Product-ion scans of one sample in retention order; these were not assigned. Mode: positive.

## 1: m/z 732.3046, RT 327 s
Dominant (> 50 %): 177.0556
Major (20–50 %): 289.0729, 137.0629, 522.2437, 178.0612, 619.7777, 699.3741, 399.1437, 729.4460, 227.1308
Minor (5–20 %): 353.2059, 570.3350, 728.3484, 107.9669, 489.2761, 545.2140, 204.1151, 327.1490, 317.2118, 541.3357, 303.2074, 678.3605, 392.1646, 592.1602, 626.2878, 137.0899, 233.1502, 381.2347, 106.0708, 175.0676, 275.2164, 361.2426, 396.2576, 693.2807, 477.1629, 437.2043

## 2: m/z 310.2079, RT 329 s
Dominant (> 50 %): 137.0573, 258.8522, 293.1873, 105.0679, 268.2664, 308.3138, 161.1318, 251.1227, 302.8268, 277.2086, 268.9729
Major (20–50 %): 111.9483, 125.0955, 306.0943, 287.1731, 268.8654, 290.6840
Minor (5–20 %): 291.2061, 149.0623, 294.2946

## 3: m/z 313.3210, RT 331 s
Dominant (> 50 %): 268.2622, 313.3250, 149.0562
Major (20–50 %): 269.2721, 135.0005, 159.1116, 271.1222, 195.1339, 261.1727, 174.1165, 203.1795, 95.0835, 293.2346, 268.3015, 298.1949, 297.1899, 261.2273, 276.2097, 290.1145
Minor (5–20 %): 249.1825, 210.0688, 254.1717, 270.2664, 142.9396, 200.1673, 311.2455, 224.9517, 149.0160, 297.1659, 155.1446, 297.2653, 279.2077, 293.2040, 127.0753, 237.0423, 277.1918

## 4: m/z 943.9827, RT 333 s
Dominant (> 50 %): 943.9885
Major (20–50 %): 203.0575, 502.2304, 619.4004, 393.8821, 437.1827, 185.1321, 539.1722, 463.2389, 601.3469, 838.4417, 553.1979, 612.3358, 321.1783, 355.1431, 309.1235, 337.2388, 606.3442, 391.2117, 584.1703, 619.2223, 876.3510, 370.9179, 397.1953, 445.2039, 467.3039, 531.1840, 876.7924, 924.3770, 395.1377, 430.8586, 435.1649, 891.4337, 571.2553, 377.2002, 489.2619

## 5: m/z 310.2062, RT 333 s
Dominant (> 50 %): 290.2531, 268.2687, 183.1252, 201.1696, 135.0027, 128.1149, 277.2213, 203.1113, 169.9835, 107.0906, 149.0571, 308.2818, 306.2920
Major (20–50 %): 193.1947, 268.1678, 293.2020, 107.9667, 217.1988, 275.2027, 175.1146, 253.1931, 308.3045, 219.1044, 280.9475, 273.1782, 278.2649, 225.1066, 197.9709, 275.1532, 277.9897
Minor (5–20 %): 268.9235

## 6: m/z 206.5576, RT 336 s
Dominant (> 50 %): 105.0338, 204.0518
Major (20–50 %): 195.0410, 180.0050, 205.0116, 197.0118, 198.0133, 115.0767, 182.9803, 179.0115, 106.0393
Minor (5–20 %): 160.9920, 195.1397

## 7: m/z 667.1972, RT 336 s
Dominant (> 50 %): 353.0780
Major (20–50 %): 354.0792
Minor (5–20 %): 355.0743, 145.1012, 105.0312, 637.5267, 277.2187, 356.0867, 445.2427, 499.2867, 658.8947, 399.0933, 337.1055, 665.3930, 469.3356, 664.3865, 245.1294, 650.3752, 353.1574, 257.1982, 351.2622, 631.3778, 649.3971, 212.0967, 351.1653, 623.2769, 209.1252, 265.1656, 323.1594, 665.3252, 647.3926, 338.1017, 587.4243, 651.4149, 335.1765, 351.8250

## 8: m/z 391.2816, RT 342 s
Dominant (> 50 %): 149.0183, 150.0259
Major (20–50 %): 93.9856, 113.1440, 338.6936, 157.1119, 323.1554, 268.9531, 283.0107, 353.1457, 163.1364, 197.1105, 244.1900, 307.2219, 256.1182, 123.0405, 272.9518, 214.0784, 370.6694, 279.1546, 353.2242, 114.0891, 333.1990, 355.1884, 93.0704, 261.1406, 330.9385, 371.2346, 224.0701, 364.1991, 227.1605, 167.0315, 354.2561, 389.2525, 253.1427, 279.0849

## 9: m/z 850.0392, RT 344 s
Dominant (> 50 %): 808.0093
Major (20–50 %): 845.4794, 383.0723, 386.3945, 107.0433, 250.0084, 297.1418, 179.0883, 247.9194, 826.3405, 397.2192, 336.1775, 809.0071, 233.0800, 319.9312, 635.9554, 238.9621, 577.4539, 378.1005, 431.9352, 540.0632, 393.2632, 807.8951, 424.1714, 444.2608, 496.3539, 613.3253, 666.4262, 847.4343, 848.5073, 657.0679, 847.4921, 331.1952, 496.2520, 675.9644, 810.9806

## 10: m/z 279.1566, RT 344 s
Dominant (> 50 %): 149.0246
Major (20–50 %): 101.0558, 135.1160, 238.2282, 87.0362, 205.0853, 220.9386, 206.0886, 191.0730, 127.1134, 107.0783, 171.1155, 151.1371, 133.1062, 263.2425
Minor (5–20 %): 150.0223, 260.1168, 221.2312

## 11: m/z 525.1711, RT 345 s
Dominant (> 50 %): 525.1689
Minor (5–20 %): 423.2061, 198.1782, 289.2654, 278.1758, 305.1870, 355.2785, 149.1374, 309.2043, 123.0494, 206.1259, 520.9896, 188.1088, 369.1211, 117.0662, 435.2236, 377.1273, 197.1916, 381.2578, 397.2235, 241.2016, 477.2451, 199.0467, 309.1799, 140.0665, 487.3429, 439.1015, 444.3743, 523.3152, 310.2154, 131.0752, 233.1652, 389.2841, 469.3394, 344.1853, 455.2858

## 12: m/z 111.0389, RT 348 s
Dominant (> 50 %): 88.0296, 87.0049, 102.0255, 99.0080, 100.0115

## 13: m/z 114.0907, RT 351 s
Dominant (> 50 %): 114.0920
Trace (≤ 5 %): 82.5318

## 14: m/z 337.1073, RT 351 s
Dominant (> 50 %): 337.1096, 101.0578, 223.0505, 151.1103, 335.2145, 109.1017, 158.9637, 125.0242, 278.8989, 323.1518, 206.9457, 140.0711, 270.8637, 335.3361
Major (20–50 %): 298.1091, 122.0678, 317.2008, 295.2260

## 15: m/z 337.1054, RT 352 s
Dominant (> 50 %): 337.1095
Major (20–50 %): 232.0672, 279.2140, 303.3589, 135.0073, 335.3320, 301.1747, 142.0826, 183.9815, 184.0732, 335.2846, 321.0143, 263.1035, 199.1080, 335.2264, 195.1169, 227.0883, 331.2021, 313.1981
Minor (5–20 %): 248.0944, 258.2889, 285.2588, 321.2458, 149.1250, 97.1316

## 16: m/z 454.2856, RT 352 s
Dominant (> 50 %): 256.2357, 255.2339, 261.1177, 135.0812, 257.2325, 213.1192, 123.1285, 153.1304, 193.1918, 349.0478, 365.2957
Major (20–50 %): 283.2712, 309.1917, 316.1037, 240.1803, 283.1608, 300.2784, 435.3803, 135.1135, 351.1084, 360.2184, 423.2175, 181.0595, 297.1758, 411.1585, 355.2253, 435.2808, 437.2448, 121.1009, 231.2079, 395.3232, 417.2028, 244.0747, 286.1895, 437.3195, 317.2109

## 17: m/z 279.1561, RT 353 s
Dominant (> 50 %): 149.0240, 233.1314, 133.0625, 237.1491
Major (20–50 %): 261.2173, 168.0296, 90.9764, 119.0857, 262.0984, 194.0465, 167.0338, 218.8806, 220.9561, 230.9178, 137.1267
Minor (5–20 %): 214.7883

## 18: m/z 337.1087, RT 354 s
Dominant (> 50 %): 337.1045
Major (20–50 %): 225.1872, 316.9210, 174.1401
Minor (5–20 %): 249.9581, 301.2164, 233.0709, 335.2668, 335.0302, 313.1140, 319.2788, 230.1394, 195.1227, 335.2231, 245.0885, 82.0556, 308.9524, 333.0610, 318.8385, 321.1891, 227.9101

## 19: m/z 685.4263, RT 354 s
Dominant (> 50 %): 685.4238, 413.2617, 394.3203, 163.1059, 683.3889, 241.1581, 154.1334, 555.8337, 639.3035, 457.2811, 683.3442, 209.1247, 321.0716, 515.3146, 107.0906, 199.1138, 200.1503, 248.1072, 497.2622, 185.0943, 669.4012, 426.3071, 643.4369, 653.4396, 265.1618, 227.2024, 468.2070, 494.3363, 529.3394, 565.8660, 102.1318, 195.1644, 313.2758, 345.2073, 614.3990
Major (20–50 %): 669.4420

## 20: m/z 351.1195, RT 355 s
Dominant (> 50 %): 351.1159, 288.0092, 309.1938
Major (20–50 %): 233.1775, 333.2828, 231.0967, 335.1770, 178.1029, 208.1344, 179.1417, 306.2334, 317.2790, 331.2970, 300.9960, 189.1163, 284.1291, 313.2234, 334.2743, 310.2015, 275.2065, 349.2641
Minor (5–20 %): 195.1285, 335.2818, 335.3073

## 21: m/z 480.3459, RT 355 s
Dominant (> 50 %): 296.2963
Major (20–50 %): 297.2941, 478.2644, 189.0944, 239.2267, 331.2029, 298.2913, 353.2693, 420.0836, 271.1421, 349.2084, 402.2555, 151.0982, 443.1434
Minor (5–20 %): 140.0706, 155.1002, 369.2282, 375.0188, 252.8963, 414.3420, 448.3014, 331.0799, 429.3134, 180.1516, 355.2412, 440.2272, 309.2115, 333.2284, 424.3030, 444.3033, 277.9637, 298.3188, 431.1772, 233.1532, 223.0597, 169.2020

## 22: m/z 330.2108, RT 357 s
Dominant (> 50 %): 149.0600, 227.1697, 161.0990, 151.1496
Major (20–50 %): 163.0703, 131.0866, 123.0935, 189.0370, 217.1347, 313.1988, 315.1826, 221.1517

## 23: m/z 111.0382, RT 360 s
Dominant (> 50 %): 100.0349, 99.0159, 91.0285, 96.0086, 88.0220, 87.0012, 111.0395, 102.0295

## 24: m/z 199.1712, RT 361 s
Dominant (> 50 %): 111.1153, 167.0293
Major (20–50 %): 158.9590, 161.1521, 116.1112, 184.1035, 197.1723, 140.0737, 158.1480

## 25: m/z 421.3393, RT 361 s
Dominant (> 50 %): 363.3348, 421.3336, 127.0577, 133.0836, 151.0739, 387.2516, 239.1194, 230.7767, 241.1279, 300.9239, 126.0491, 181.0976, 296.2899, 405.3638, 318.2812, 337.1083, 419.2573
Major (20–50 %): 217.0852, 344.2227, 362.2373, 388.1598, 412.7496, 227.1760, 255.0699, 307.0970, 419.3224, 374.1381, 364.3667, 376.2560, 233.8582
Minor (5–20 %): 393.9543, 341.9214

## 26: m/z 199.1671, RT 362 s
Dominant (> 50 %): 111.1184
Major (20–50 %): 111.1421, 199.1685, 153.1234, 194.9731

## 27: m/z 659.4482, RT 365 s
Dominant (> 50 %): 623.4387, 229.1606, 227.1367, 201.1615, 425.1346
Major (20–50 %): 379.1531, 147.1148, 617.9293, 643.4226, 272.1217, 223.1517, 571.3466, 581.3735, 205.1254, 306.1464, 335.2345, 485.9003, 638.6110, 199.1534, 457.2647, 579.5057, 640.3805, 99.0515, 269.1849, 327.2388, 581.3256, 109.0665, 267.1697, 284.9171, 248.1483, 297.1628, 607.3442, 169.1011, 235.0755, 255.1776, 506.2980

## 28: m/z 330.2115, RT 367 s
Dominant (> 50 %): 149.0606, 91.0562
Major (20–50 %): 267.2009, 279.2283, 98.9861, 135.1045, 148.9165, 133.1063, 243.9478, 189.1134, 257.9987, 111.0770, 297.2447, 149.0160, 185.0241, 299.9654, 131.0888, 251.2769, 295.2670
Minor (5–20 %): 313.2794, 315.1223, 318.8990

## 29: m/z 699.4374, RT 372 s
Dominant (> 50 %): 699.4407
Major (20–50 %): 151.0787, 695.3812, 383.1546, 89.0566, 224.1358, 496.0003, 523.1655, 696.4615, 511.3491, 307.2570
Minor (5–20 %): 541.0027, 697.4103, 141.0919, 257.1120, 169.0598, 365.1827, 679.4844, 137.1411, 227.2027, 605.4303, 681.4366, 225.1846, 337.0934, 373.2654, 618.3680, 97.0985, 378.8552, 485.1207, 511.3120, 373.2155, 395.2491, 571.3704, 573.3204, 650.3660, 111.0436

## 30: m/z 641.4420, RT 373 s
Dominant (> 50 %): 605.4216, 641.4440, 137.1319, 624.4633, 606.4041, 623.4284, 605.3620, 157.1021, 281.1980, 146.0943, 161.1331, 219.1342, 151.1153, 183.1040, 362.2634, 597.3427, 401.1957, 177.1121, 625.3677, 161.0990, 187.1395, 231.1420, 638.3800, 201.1192, 371.2550
Major (20–50 %): 107.0856, 309.1790, 622.3638, 633.8575, 189.1218, 213.1633, 553.1195, 480.3032, 143.0847, 210.0979, 338.1161

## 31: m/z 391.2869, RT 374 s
Dominant (> 50 %): 149.0211, 153.0962, 167.0355, 285.1786, 132.1008, 375.2995, 389.2356, 81.0288
Major (20–50 %): 311.2490, 137.0525, 303.1725, 368.6551, 389.2681, 237.9430, 285.2693, 263.0910, 322.2054, 343.3080, 376.2629, 375.2571, 205.0768, 377.3241, 389.3439, 172.9460, 248.8876, 231.1267, 345.2149, 369.1820, 134.0782, 107.9627
Minor (5–20 %): 351.1722, 149.0985, 284.2711

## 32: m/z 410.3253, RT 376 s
Dominant (> 50 %): 299.3188, 132.1025, 395.2689, 151.0958, 163.0553, 322.1201, 177.1332, 356.2085, 223.0686, 343.2148, 333.3009, 109.1019, 371.1407, 377.2549, 142.9302, 173.0089, 327.1777
Major (20–50 %): 283.0879, 237.0701, 310.1945, 317.2011, 145.0892, 311.2528, 408.3146, 329.2017, 393.8355
Minor (5–20 %): 231.1813, 397.2356, 108.0971

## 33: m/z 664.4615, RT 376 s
Dominant (> 50 %): 365.1396
Major (20–50 %): 107.0846, 279.2080, 319.2260, 243.1538, 581.3353, 354.2340, 381.1687, 405.1873, 476.2904, 259.1785, 309.0647, 647.4074, 366.1482, 410.3054, 109.0666, 255.2348, 504.1443, 580.0658, 600.1055, 253.1556, 237.1436, 325.2030, 415.2246, 462.3203, 184.0764, 406.2444, 455.1842, 229.1877, 308.1881, 648.4498, 576.1942, 321.2288, 302.1974, 263.1848, 324.2251

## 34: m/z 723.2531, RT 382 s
Dominant (> 50 %): 381.1154, 721.3870
Major (20–50 %): 384.4197, 298.0163, 332.7346, 555.2293, 347.2678, 393.2355, 209.1219, 675.2978, 720.3488, 659.3936, 383.1205, 382.1219, 189.1160, 291.1922, 318.2141, 691.4594, 237.0514, 339.1531, 384.1430, 476.0685, 721.4800, 504.1437, 249.1385, 683.4431, 582.2839, 259.1878, 383.2708, 410.3451, 647.3863, 705.4494, 551.3007, 626.0630, 701.4850, 557.2876

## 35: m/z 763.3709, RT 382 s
Dominant (> 50 %): 421.2374, 365.1429
Major (20–50 %): 167.1052, 290.2025, 731.4033, 365.0910, 102.0675, 422.2415, 435.0656, 291.1583, 746.9091, 221.0538, 291.2206, 511.4770, 377.2120, 322.1483, 397.2073, 568.1146, 721.4910, 744.5042, 366.1298, 457.3195, 704.1147, 580.2374, 723.2809, 163.0779, 175.0910, 387.2234, 709.3043, 344.1555, 367.1336, 483.3790, 321.1500, 419.1790, 228.9557, 249.1636

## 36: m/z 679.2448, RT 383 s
Dominant (> 50 %): 677.4147, 101.0598, 419.2238, 677.3517, 337.0927, 369.1505, 365.1420, 124.0724, 524.3022, 467.3034, 207.1344, 296.1831, 493.3204, 465.3467, 657.3432
Major (20–50 %): 397.3104, 673.4600, 597.9640, 612.3755, 655.3569, 267.2274, 335.2632, 451.3323, 350.1894, 567.3188, 625.4366, 644.3198, 371.1708, 335.2268, 609.4373, 229.1578, 648.3123, 659.4753, 243.1690, 247.2024, 343.2637

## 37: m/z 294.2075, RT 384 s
Dominant (> 50 %): 277.2166, 259.2007, 179.1377
Major (20–50 %): 165.0897, 278.2917, 180.1327, 189.1193, 165.0565, 272.1116, 209.1047, 230.1696, 105.0739, 166.1540, 221.1195, 153.0003, 161.0973, 129.0934, 151.0736, 97.1023, 277.1761, 149.0257, 222.1074, 130.1096, 196.0931, 121.0967, 241.1984, 113.1250, 151.1077, 195.1755, 260.2066, 203.1002, 189.1708, 259.2231, 137.1246, 239.1312, 168.0737

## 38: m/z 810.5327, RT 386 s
Dominant (> 50 %): 810.5206, 515.2656, 202.1326, 175.1097, 330.7255, 254.0737, 510.3587, 221.1428, 564.3735, 117.0878, 149.0949, 95.9540, 248.2109, 341.2010
Major (20–50 %): 231.1148, 391.1692, 137.0898, 237.1068, 470.3393, 658.2821, 751.0175, 124.1146, 742.4129, 808.4613, 291.2299, 351.1465, 807.6645, 751.1973, 131.0684, 447.2876, 779.3083, 463.2611, 635.0392, 417.2890, 481.3363, 649.8223

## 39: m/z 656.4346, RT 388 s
Dominant (> 50 %): 656.4338
Major (20–50 %): 647.9129, 133.0858, 177.1218, 561.4023, 648.9231, 121.0647, 485.3521, 649.4328, 575.4110
Minor (5–20 %): 342.9322, 144.1017, 191.9561, 628.8566, 211.1333, 155.1024, 211.1535, 221.1248, 151.1151, 199.1223, 221.1484, 87.0399, 89.0593, 243.1414, 247.2079, 291.2566, 163.1160, 165.0950, 285.1449, 372.1826, 599.3647, 650.8962, 141.0893, 340.2134, 171.0869, 291.2316

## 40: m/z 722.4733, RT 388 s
Dominant (> 50 %): 722.4706
Major (20–50 %): 89.0602, 177.1091, 133.1062, 247.2031, 293.0949, 239.1373, 203.1624, 219.1280, 133.0892, 351.2727, 289.2685, 443.2976, 113.0552, 291.2207, 515.8292, 131.0682, 237.1279, 657.3380, 663.4120, 167.1008, 713.9791, 289.1908, 149.0863, 193.1202, 397.4569, 679.0897, 118.0944, 153.0838, 311.1963, 393.1527, 478.8833, 621.2623, 668.4034, 715.9537, 163.1084

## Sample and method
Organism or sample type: Homo sapiens
Instrument: maXis
Method: C18 positive ESI, maXis Q-TOF
Treatment: no beauty products
Clinical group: healthy
Material: skin swab, Foot
Time: week 3.5
Project: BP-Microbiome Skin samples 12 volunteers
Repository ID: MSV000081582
